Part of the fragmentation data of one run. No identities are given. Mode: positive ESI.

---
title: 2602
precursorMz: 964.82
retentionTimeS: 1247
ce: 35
x: [532.28, 546.90, 652.09, 683.72, 907.96, 919.66, 935.94, 946.66]
height: [351, 836, 148, 412, 245, 999, 454, 415]

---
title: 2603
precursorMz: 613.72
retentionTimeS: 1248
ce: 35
x: [286.96, 305.49, 306.74, 307.45, 396.65, 455.04, 473.00, 510.09, 550.58, 596.03]
height: [145, 111, 256, 999, 128, 169, 140, 209, 172, 252]

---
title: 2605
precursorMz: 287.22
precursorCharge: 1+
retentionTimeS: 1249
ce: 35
x: [110.80, 149.04, 184.97, 199.11, 213.15, 222.96, 245.83, 269.07, 270.85, 272.94]
height: [106, 198, 90, 158, 104, 96, 87, 999, 197, 132]

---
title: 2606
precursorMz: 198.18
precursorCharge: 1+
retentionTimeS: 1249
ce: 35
x: [68.87, 78.86, 80.86, 82.91, 92.86, 94.87, 96.89, 99.82, 106.98, 121.03]
height: [298, 302, 465, 769, 357, 416, 999, 307, 507, 600]

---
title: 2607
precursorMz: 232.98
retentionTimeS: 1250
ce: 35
x: [176.83, 191.84, 209.80, 214.93, 217.92]
height: [40, 999, 130, 29, 125]

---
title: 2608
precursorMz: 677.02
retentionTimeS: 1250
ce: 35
x: [324.49, 479.42, 501.31, 562.39, 613.68, 633.53, 635.60, 640.83, 648.22, 659.19]
height: [256, 614, 221, 679, 220, 709, 999, 461, 422, 952]

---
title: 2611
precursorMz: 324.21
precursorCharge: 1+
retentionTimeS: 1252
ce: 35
x: [212.01, 268.12]
height: [32, 999]

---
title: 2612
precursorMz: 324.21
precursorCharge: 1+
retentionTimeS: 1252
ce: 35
x: [212.17, 268.12, 269.15, 283.82, 307.29, 308.51]
height: [20, 420, 999, 32, 32, 39]

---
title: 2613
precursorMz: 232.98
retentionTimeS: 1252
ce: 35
x: [176.85, 191.75, 209.72, 215.03, 217.97]
height: [31, 999, 130, 27, 128]

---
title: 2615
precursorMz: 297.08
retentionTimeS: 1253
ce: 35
x: [239.11, 255.78, 279.06, 281.01]
height: [22, 26, 134, 999]

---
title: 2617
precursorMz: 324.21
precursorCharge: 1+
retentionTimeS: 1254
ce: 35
x: [212.05, 268.09]
height: [35, 999]

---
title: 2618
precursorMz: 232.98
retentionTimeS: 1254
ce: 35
x: [176.91, 191.83, 209.71, 215.05, 217.86]
height: [27, 999, 120, 31, 106]

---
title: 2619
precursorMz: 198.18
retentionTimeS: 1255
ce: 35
x: [68.92, 80.87, 82.92, 92.97, 94.94, 96.95, 99.96, 106.95, 121.01, 127.94]
height: [408, 431, 920, 310, 423, 999, 390, 644, 452, 304]

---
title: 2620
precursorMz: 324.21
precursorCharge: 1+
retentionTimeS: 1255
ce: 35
x: [213.06, 268.11, 269.14, 306.72, 308.41]
height: [25, 358, 999, 34, 27]

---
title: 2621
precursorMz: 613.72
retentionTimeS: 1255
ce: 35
x: [264.87, 305.48, 306.22, 307.47, 397.22, 455.48, 575.61, 580.14, 596.80, 613.72]
height: [109, 304, 156, 999, 179, 295, 119, 146, 234, 103]

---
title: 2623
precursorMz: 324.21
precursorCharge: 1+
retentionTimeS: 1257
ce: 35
x: [211.99, 268.10]
height: [44, 999]

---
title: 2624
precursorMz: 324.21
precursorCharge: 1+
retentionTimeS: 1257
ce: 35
x: [213.20, 268.18, 269.14, 306.95]
height: [25, 358, 999, 31]

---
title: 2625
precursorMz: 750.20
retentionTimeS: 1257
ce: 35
x: [305.28, 333.18, 619.76, 631.41, 669.89, 703.82, 714.60, 739.71, 750.30]
height: [304, 294, 536, 880, 149, 999, 254, 528, 190]

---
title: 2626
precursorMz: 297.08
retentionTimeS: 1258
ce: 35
x: [256.00, 279.10, 281.00]
height: [28, 115, 999]

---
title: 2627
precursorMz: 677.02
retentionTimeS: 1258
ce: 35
x: [369.26, 580.91, 632.65, 648.62, 657.49, 658.65, 659.32]
height: [685, 999, 481, 715, 286, 899, 416]

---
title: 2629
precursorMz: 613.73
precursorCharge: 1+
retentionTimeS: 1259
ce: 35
x: [305.47, 307.34, 308.58, 399.23, 411.12, 456.05, 547.87, 569.22, 570.11, 596.65]
height: [92, 999, 85, 83, 83, 215, 101, 116, 150, 107]

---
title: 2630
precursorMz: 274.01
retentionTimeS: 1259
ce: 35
x: [108.94, 149.13, 163.15, 177.02, 189.10, 203.05, 217.21, 231.33, 232.96, 255.13]
height: [978, 961, 810, 667, 857, 781, 786, 829, 742, 999]

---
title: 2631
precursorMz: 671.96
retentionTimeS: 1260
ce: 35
x: [327.41, 330.35, 353.26, 455.00, 473.37, 512.98, 625.75, 629.93, 635.52, 653.39]
height: [345, 429, 305, 999, 453, 461, 274, 935, 462, 274]

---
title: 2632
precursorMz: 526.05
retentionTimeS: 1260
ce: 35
x: [220.94, 283.10, 295.05, 323.15, 385.17, 484.85, 507.99, 508.92, 509.54, 511.87]
height: [664, 430, 999, 405, 632, 447, 449, 582, 356, 879]

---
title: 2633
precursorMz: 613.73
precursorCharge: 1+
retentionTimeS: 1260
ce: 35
x: [218.92, 305.46, 306.17, 307.19, 307.90, 353.11, 355.41, 396.95, 454.61, 613.66]
height: [192, 229, 640, 999, 204, 231, 235, 263, 198, 175]

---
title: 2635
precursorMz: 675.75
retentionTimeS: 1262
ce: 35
x: [613.75, 622.08, 629.79, 635.90, 649.53, 657.79, 658.42, 676.14]
height: [199, 248, 999, 824, 886, 248, 817, 326]

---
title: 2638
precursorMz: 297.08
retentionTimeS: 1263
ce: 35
x: [239.05, 255.63, 279.17, 280.98]
height: [25, 24, 88, 999]

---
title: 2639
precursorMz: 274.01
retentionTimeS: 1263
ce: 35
x: [109.00, 148.95, 163.15, 177.10, 189.07, 203.16, 217.19, 232.75, 255.44, 256.17]
height: [184, 999, 567, 190, 497, 409, 393, 649, 776, 351]

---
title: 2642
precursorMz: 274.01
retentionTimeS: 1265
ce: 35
x: [121.10, 149.18, 163.17, 177.09, 203.17, 217.09, 218.10, 232.71, 255.40, 256.25]
height: [348, 353, 767, 477, 745, 481, 364, 357, 999, 516]

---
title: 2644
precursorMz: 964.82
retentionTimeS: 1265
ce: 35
x: [902.71, 964.71]
height: [999, 745]

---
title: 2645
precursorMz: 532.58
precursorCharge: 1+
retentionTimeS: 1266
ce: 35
x: [282.27, 283.35, 294.42, 338.30, 406.77, 439.55, 494.34, 514.79, 515.55, 532.72]
height: [999, 313, 73, 57, 69, 139, 91, 273, 90, 300]

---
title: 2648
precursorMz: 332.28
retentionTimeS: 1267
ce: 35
x: [255.95, 258.37, 268.40, 287.43, 290.81, 303.90, 304.67, 313.95, 315.11, 331.96]
height: [66, 57, 122, 139, 184, 66, 61, 999, 201, 58]

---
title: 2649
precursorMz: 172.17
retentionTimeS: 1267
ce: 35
x: [88.96, 89.96, 95.94, 115.96, 125.91, 129.97, 130.87, 143.86, 154.00, 154.99]
height: [40, 40, 30, 67, 96, 126, 999, 52, 388, 39]

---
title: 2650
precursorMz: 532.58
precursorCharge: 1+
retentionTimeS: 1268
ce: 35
x: [267.10, 282.33, 395.39, 397.08, 420.14, 468.08, 487.47, 513.80, 523.02, 532.74]
height: [102, 999, 102, 282, 101, 96, 138, 141, 144, 603]

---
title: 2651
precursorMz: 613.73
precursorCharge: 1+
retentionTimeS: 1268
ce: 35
x: [237.17, 305.13, 306.48, 307.54, 308.24, 397.30, 455.16, 484.09, 575.83, 595.78]
height: [166, 298, 321, 999, 240, 364, 460, 172, 307, 626]

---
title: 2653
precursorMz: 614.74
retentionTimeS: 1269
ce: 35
x: [265.13, 305.43, 307.27, 308.64, 410.84, 456.08, 553.28, 597.20, 600.61, 614.78]
height: [75, 95, 999, 202, 92, 341, 113, 325, 99, 188]

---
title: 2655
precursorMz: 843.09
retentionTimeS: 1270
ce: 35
x: [740.29, 799.72, 809.57, 824.73]
height: [177, 110, 318, 999]

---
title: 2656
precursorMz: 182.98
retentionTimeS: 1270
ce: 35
x: [104.80, 141.79, 164.98]
height: [21, 999, 55]

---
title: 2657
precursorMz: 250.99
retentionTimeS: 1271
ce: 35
x: [116.84, 175.03, 205.11, 209.12, 209.94, 222.95, 227.80, 232.97, 235.08, 235.97]
height: [94, 164, 106, 189, 332, 102, 92, 999, 97, 82]

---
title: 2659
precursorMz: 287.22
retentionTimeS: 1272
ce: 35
x: [137.15, 149.07, 199.18, 223.05, 231.21, 241.27, 245.65, 259.27, 269.18, 271.12]
height: [124, 158, 177, 147, 175, 160, 184, 165, 999, 231]

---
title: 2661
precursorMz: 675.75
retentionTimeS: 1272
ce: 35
x: [409.85, 481.02, 580.08, 612.00, 622.51, 650.38, 658.09, 665.96, 675.61]
height: [255, 153, 127, 115, 109, 394, 999, 118, 308]

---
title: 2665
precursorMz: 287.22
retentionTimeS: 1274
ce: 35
x: [177.13, 199.11, 217.19, 224.82, 245.11, 245.92, 259.07, 268.67, 269.29, 270.95]
height: [229, 291, 197, 221, 253, 240, 161, 220, 999, 416]

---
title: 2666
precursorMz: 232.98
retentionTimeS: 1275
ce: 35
x: [176.76, 191.76, 209.71, 215.10, 217.92]
height: [31, 999, 136, 23, 126]

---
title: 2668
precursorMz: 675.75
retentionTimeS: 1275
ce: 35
x: [373.99, 597.68, 645.62, 646.58, 657.34]
height: [999, 451, 909, 342, 314]

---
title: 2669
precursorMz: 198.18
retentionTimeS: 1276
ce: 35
x: [68.91, 80.80, 82.85, 92.89, 94.97, 96.96, 106.89, 113.98, 121.05, 180.01]
height: [470, 519, 788, 674, 561, 999, 566, 375, 490, 404]

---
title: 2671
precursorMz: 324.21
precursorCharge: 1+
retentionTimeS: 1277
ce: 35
x: [212.07, 268.08]
height: [29, 999]

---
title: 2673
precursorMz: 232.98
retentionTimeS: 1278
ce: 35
x: [176.75, 191.81, 194.81, 209.82, 214.98, 217.85]
height: [30, 999, 20, 137, 20, 131]

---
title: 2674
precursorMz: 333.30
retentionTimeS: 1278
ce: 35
x: [116.90, 138.99, 140.89, 174.99, 193.06, 198.84, 207.23, 256.74, 291.78, 314.88]
height: [722, 166, 332, 209, 999, 353, 167, 299, 454, 447]

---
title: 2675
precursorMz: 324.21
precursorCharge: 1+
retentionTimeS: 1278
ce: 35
x: [212.13, 213.08, 267.51, 268.17, 269.16, 307.06]
height: [31, 48, 27, 305, 999, 51]

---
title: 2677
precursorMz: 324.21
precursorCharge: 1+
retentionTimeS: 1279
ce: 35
x: [212.05, 268.11]
height: [34, 999]

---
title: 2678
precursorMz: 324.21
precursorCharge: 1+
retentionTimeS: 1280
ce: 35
x: [213.16, 268.13, 269.14, 283.35, 306.88]
height: [40, 332, 999, 24, 35]

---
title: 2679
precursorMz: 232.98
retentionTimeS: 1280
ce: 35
x: [176.82, 191.77, 209.79, 214.99, 217.89]
height: [37, 999, 128, 26, 119]

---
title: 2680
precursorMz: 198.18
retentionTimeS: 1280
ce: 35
x: [68.91, 80.97, 82.98, 93.00, 94.97, 96.97, 100.04, 106.87, 110.94, 121.01]
height: [435, 469, 779, 515, 347, 999, 341, 594, 333, 547]

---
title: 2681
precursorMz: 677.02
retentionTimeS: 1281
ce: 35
x: [420.45, 485.94, 501.14, 648.43, 655.91]
height: [634, 281, 212, 212, 999]

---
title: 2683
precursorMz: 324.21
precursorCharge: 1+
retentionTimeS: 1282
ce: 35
x: [211.98, 268.11]
height: [32, 999]

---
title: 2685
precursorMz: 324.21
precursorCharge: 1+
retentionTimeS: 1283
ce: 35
x: [212.15, 213.03, 268.11, 269.18, 283.24, 306.50, 307.17]
height: [22, 27, 432, 999, 25, 21, 54]

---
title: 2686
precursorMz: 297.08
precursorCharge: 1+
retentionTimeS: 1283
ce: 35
x: [255.88, 279.13, 281.00]
height: [23, 82, 999]

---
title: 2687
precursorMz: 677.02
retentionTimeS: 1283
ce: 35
x: [279.31, 350.69, 386.22, 473.36, 601.50, 634.79, 641.58, 658.84, 659.67, 662.69]
height: [143, 73, 280, 80, 65, 93, 70, 999, 96, 109]

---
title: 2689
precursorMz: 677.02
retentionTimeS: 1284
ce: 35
x: [636.03, 646.72, 652.59, 662.41, 676.84]
height: [409, 184, 826, 572, 999]

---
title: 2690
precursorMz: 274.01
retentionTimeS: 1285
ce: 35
x: [163.17, 177.01, 188.98, 203.18, 215.15, 217.08, 229.17, 233.00, 255.15, 256.11]
height: [306, 214, 347, 270, 178, 545, 250, 657, 301, 999]

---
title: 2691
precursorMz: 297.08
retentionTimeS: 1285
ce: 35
x: [279.13, 281.03]
height: [64, 999]

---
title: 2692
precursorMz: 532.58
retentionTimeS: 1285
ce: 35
x: [282.37, 283.26, 379.51, 420.20, 486.76, 496.56, 512.36, 514.86, 515.57, 532.74]
height: [999, 103, 71, 99, 77, 78, 98, 175, 92, 240]

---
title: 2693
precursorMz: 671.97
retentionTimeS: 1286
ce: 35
x: [264.84, 349.56, 397.17, 415.38, 455.06, 591.73, 609.42, 626.00, 654.90, 657.48]
height: [290, 273, 143, 429, 999, 320, 488, 306, 463, 861]

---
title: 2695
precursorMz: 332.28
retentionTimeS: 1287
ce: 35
x: [250.28, 253.58, 273.11, 286.87, 288.08, 290.93, 313.86, 315.15, 326.90, 332.16]
height: [152, 111, 196, 264, 163, 256, 999, 377, 162, 121]

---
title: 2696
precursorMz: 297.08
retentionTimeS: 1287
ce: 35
x: [239.09, 255.66, 279.23, 281.01]
height: [33, 35, 111, 999]

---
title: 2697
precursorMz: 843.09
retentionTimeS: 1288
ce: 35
x: [788.41, 824.67, 825.69, 830.43, 841.35]
height: [436, 999, 833, 227, 472]

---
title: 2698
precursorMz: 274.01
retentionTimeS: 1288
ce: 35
x: [107.00, 135.96, 149.00, 163.13, 177.15, 189.09, 217.07, 232.89, 256.14, 273.79]
height: [464, 586, 999, 605, 467, 362, 643, 785, 630, 358]

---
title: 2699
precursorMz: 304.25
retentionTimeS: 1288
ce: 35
x: [131.87, 170.06, 248.14, 261.07, 262.85, 263.67, 265.65, 286.01, 286.95, 294.76]
height: [70, 70, 93, 102, 985, 114, 75, 332, 999, 114]

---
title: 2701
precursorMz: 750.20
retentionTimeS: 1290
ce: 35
x: [447.00, 564.60, 661.66, 676.65, 731.85, 749.91, 750.52]
height: [151, 88, 269, 999, 268, 658, 439]

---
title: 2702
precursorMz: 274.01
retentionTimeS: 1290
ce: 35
x: [148.96, 162.91, 175.14, 177.06, 189.34, 203.12, 217.14, 233.02, 255.01, 255.93]
height: [872, 858, 518, 518, 755, 444, 306, 503, 485, 999]

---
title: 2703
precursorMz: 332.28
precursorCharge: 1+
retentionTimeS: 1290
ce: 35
x: [195.61, 197.52, 254.76, 255.90, 270.31, 286.07, 287.00, 290.90, 295.59, 313.92]
height: [87, 80, 87, 192, 80, 169, 168, 107, 82, 999]

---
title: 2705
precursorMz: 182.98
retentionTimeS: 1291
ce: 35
x: [104.94, 141.82, 164.98]
height: [22, 999, 44]

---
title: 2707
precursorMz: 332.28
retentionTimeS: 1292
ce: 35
x: [197.90, 207.20, 245.03, 255.10, 287.17, 290.90, 291.70, 308.74, 313.95, 315.03]
height: [102, 94, 94, 170, 153, 206, 105, 110, 999, 219]

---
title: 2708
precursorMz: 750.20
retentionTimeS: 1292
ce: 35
x: [510.53, 531.31, 661.73, 670.66, 713.50, 722.05]
height: [999, 185, 496, 175, 341, 311]

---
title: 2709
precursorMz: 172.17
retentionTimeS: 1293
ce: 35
x: [59.75, 87.82, 88.91, 89.99, 115.91, 125.96, 130.81, 148.88, 154.00, 157.18]
height: [20, 30, 43, 24, 69, 45, 999, 26, 353, 33]

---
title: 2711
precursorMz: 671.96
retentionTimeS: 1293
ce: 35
x: [207.20, 271.19, 396.98, 455.18, 513.28, 610.58, 613.71, 625.54, 654.70, 656.49]
height: [138, 357, 180, 999, 94, 86, 186, 402, 120, 342]

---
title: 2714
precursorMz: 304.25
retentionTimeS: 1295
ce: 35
x: [228.02, 243.85, 245.30, 258.12, 258.96, 262.83, 263.78, 280.66, 286.02, 286.95]
height: [102, 66, 64, 190, 304, 802, 86, 134, 999, 811]

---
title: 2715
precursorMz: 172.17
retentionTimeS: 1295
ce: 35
x: [88.90, 89.86, 114.93, 115.66, 125.94, 130.78, 144.78, 148.87, 153.91, 154.87]
height: [31, 41, 42, 71, 49, 999, 35, 56, 338, 48]

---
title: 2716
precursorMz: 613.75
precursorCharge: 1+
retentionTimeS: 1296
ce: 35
x: [307.28, 309.38, 349.27, 353.17, 371.23, 397.36, 419.13, 454.66, 473.45, 567.88]
height: [999, 300, 526, 248, 300, 315, 143, 362, 365, 397]

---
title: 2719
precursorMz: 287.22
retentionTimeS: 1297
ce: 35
x: [149.07, 177.04, 199.06, 213.09, 215.35, 224.92, 231.14, 245.61, 269.09, 270.79]
height: [215, 156, 161, 167, 153, 177, 117, 168, 999, 181]

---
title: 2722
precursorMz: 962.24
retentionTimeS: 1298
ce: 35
x: [659.33]
height: [999]

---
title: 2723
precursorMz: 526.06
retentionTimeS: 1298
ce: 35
x: [176.99, 221.05, 265.18, 309.39, 322.83, 367.30, 369.24, 385.06, 386.25, 507.93]
height: [627, 255, 195, 339, 280, 626, 236, 311, 261, 999]

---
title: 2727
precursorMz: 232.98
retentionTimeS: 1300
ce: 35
x: [176.84, 191.81, 194.83, 209.80, 215.04, 217.93]
height: [34, 999, 22, 134, 37, 116]

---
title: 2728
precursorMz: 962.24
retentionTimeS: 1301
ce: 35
x: [813.24, 935.08]
height: [820, 999]

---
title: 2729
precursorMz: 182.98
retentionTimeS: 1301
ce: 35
x: [104.92, 141.87, 164.87]
height: [29, 999, 43]

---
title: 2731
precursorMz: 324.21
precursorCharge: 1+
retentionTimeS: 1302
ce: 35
x: [212.04, 268.13]
height: [35, 999]

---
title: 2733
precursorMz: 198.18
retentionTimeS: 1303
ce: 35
x: [68.87, 80.91, 82.86, 92.91, 94.96, 96.94, 99.97, 106.96, 110.98, 120.94]
height: [463, 522, 999, 362, 415, 695, 362, 542, 313, 526]

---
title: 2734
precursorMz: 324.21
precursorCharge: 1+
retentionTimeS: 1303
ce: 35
x: [213.10, 268.11, 269.18, 307.04, 308.33]
height: [36, 276, 999, 51, 23]

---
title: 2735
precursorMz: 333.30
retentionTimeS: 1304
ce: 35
x: [98.82, 116.92, 141.00, 192.98, 198.51, 256.95, 286.97, 291.83, 314.92, 315.58]
height: [95, 297, 150, 999, 256, 117, 173, 187, 605, 97]

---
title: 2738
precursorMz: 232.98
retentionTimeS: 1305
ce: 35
x: [176.90, 191.83, 209.82, 214.98, 217.86]
height: [31, 999, 147, 22, 122]

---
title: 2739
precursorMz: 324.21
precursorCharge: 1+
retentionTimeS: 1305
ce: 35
x: [213.07, 268.16, 269.16, 280.13, 307.01, 308.36]
height: [38, 384, 999, 30, 63, 27]

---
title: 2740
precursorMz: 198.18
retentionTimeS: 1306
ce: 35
x: [68.92, 80.92, 82.92, 92.94, 94.88, 96.93, 99.88, 106.97, 110.93, 120.94]
height: [320, 433, 999, 562, 405, 904, 303, 472, 258, 401]

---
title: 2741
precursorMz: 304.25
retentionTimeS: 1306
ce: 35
x: [135.05, 204.25, 244.12, 258.19, 262.88, 263.85, 280.66, 285.91, 286.90, 288.62]
height: [41, 50, 55, 97, 999, 100, 140, 234, 409, 42]

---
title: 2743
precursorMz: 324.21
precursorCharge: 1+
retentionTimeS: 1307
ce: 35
x: [212.07, 268.12]
height: [33, 999]

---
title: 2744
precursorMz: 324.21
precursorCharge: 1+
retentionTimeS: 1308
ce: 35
x: [213.05, 268.08, 269.13, 283.61, 307.15, 308.44]
height: [29, 281, 999, 29, 32, 26]

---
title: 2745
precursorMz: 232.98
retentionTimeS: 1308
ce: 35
x: [176.90, 191.73, 209.72, 215.00, 217.93]
height: [36, 999, 139, 42, 142]

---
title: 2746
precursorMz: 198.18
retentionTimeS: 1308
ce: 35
x: [68.82, 80.89, 82.85, 92.94, 94.90, 96.93, 106.92, 110.90, 120.93, 125.05]
height: [366, 430, 781, 436, 400, 999, 558, 312, 478, 308]

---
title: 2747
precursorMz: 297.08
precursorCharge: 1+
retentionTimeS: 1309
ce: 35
x: [133.06, 255.80, 279.07, 281.02]
height: [22, 25, 84, 999]

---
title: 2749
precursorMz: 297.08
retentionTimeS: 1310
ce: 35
x: [255.91, 279.21, 280.96]
height: [30, 92, 999]

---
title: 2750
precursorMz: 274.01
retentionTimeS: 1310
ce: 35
x: [94.80, 149.10, 150.34, 160.36, 163.09, 202.98, 216.98, 233.09, 255.26, 256.00]
height: [241, 840, 320, 236, 756, 328, 536, 230, 373, 999]

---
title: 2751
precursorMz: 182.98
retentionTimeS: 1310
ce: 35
x: [141.81, 164.96]
height: [999, 44]

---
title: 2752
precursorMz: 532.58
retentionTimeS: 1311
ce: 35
x: [282.27, 283.29, 353.13, 435.68, 442.34, 486.09, 513.89, 514.87, 515.53, 521.37]
height: [999, 97, 104, 119, 60, 73, 245, 131, 67, 121]

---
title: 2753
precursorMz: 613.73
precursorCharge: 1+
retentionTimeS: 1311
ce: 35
x: [239.19, 305.08, 307.18, 308.22, 349.49, 451.42, 455.07, 488.93, 532.39, 567.40]
height: [173, 460, 999, 311, 580, 93, 225, 136, 84, 302]

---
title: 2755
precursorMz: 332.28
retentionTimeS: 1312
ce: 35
x: [112.01, 256.95, 260.48, 286.17, 287.03, 290.96, 291.69, 305.20, 313.82, 315.03]
height: [88, 71, 134, 131, 150, 200, 146, 113, 999, 168]

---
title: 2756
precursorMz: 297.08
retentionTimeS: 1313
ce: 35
x: [239.20, 279.09, 280.97]
height: [26, 110, 999]

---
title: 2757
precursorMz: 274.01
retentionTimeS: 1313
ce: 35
x: [134.94, 148.96, 163.10, 177.26, 191.12, 201.06, 203.21, 217.05, 255.45, 256.22]
height: [413, 934, 999, 300, 452, 662, 624, 699, 717, 921]

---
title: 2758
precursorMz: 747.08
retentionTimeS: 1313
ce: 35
x: [309.06, 338.27, 587.55, 588.33, 666.31, 668.09, 693.13, 705.93, 729.67, 747.07]
height: [719, 168, 703, 160, 230, 149, 999, 208, 839, 538]

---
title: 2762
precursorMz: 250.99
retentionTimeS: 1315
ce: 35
x: [116.87, 175.05, 188.93, 194.94, 208.86, 209.92, 219.17, 223.03, 232.98, 234.88]
height: [66, 100, 54, 112, 84, 194, 33, 107, 999, 46]

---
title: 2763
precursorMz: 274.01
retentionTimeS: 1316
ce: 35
x: [121.10, 146.91, 149.03, 163.00, 189.20, 203.14, 217.15, 218.23, 232.88, 255.70]
height: [258, 280, 458, 650, 304, 342, 501, 250, 294, 999]

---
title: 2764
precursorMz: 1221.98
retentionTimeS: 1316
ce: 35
x: [766.83, 878.05, 890.01, 978.04, 979.06, 989.99, 991.02, 1089.91, 1091.00, 1221.99]
height: [98, 333, 333, 460, 113, 679, 94, 999, 306, 840]

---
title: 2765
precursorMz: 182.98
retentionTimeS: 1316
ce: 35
x: [141.77, 164.96]
height: [999, 44]

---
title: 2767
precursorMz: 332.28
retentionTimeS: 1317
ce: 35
x: [127.79, 211.28, 250.25, 254.13, 256.12, 289.34, 291.06, 296.10, 304.88, 313.88]
height: [71, 86, 66, 137, 182, 70, 182, 95, 115, 999]

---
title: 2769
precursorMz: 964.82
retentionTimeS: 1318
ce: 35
x: [652.49, 866.58, 906.85, 958.34]
height: [999, 547, 402, 760]

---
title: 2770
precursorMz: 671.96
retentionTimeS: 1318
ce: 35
x: [221.30, 371.50, 425.11, 454.60, 455.39, 513.14, 536.71, 613.12, 630.41, 653.44]
height: [370, 307, 213, 530, 239, 505, 252, 625, 999, 315]

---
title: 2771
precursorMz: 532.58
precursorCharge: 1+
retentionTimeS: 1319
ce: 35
x: [280.37, 282.34, 283.16, 294.35, 310.49, 416.52, 487.28, 491.08, 514.74, 532.80]
height: [85, 999, 127, 54, 54, 53, 70, 54, 78, 51]

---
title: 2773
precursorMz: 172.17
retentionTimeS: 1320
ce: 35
x: [87.86, 88.97, 112.87, 116.08, 125.82, 129.88, 130.87, 144.91, 154.08, 155.05]
height: [92, 79, 75, 36, 94, 85, 999, 27, 412, 82]

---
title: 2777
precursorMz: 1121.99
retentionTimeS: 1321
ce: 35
x: [767.06, 778.03, 857.86, 877.93, 878.99, 889.94, 891.17, 989.95, 991.05, 1121.99]
height: [100, 269, 64, 238, 98, 320, 49, 999, 131, 413]

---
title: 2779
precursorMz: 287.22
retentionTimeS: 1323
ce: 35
x: [149.01, 163.00, 199.02, 224.72, 231.27, 245.22, 259.24, 269.04, 271.04, 286.91]
height: [184, 132, 181, 223, 115, 101, 151, 999, 96, 123]

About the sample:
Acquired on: LTQ-FT (Thermo Fisher Scientific)
Run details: a blank or control run
Title: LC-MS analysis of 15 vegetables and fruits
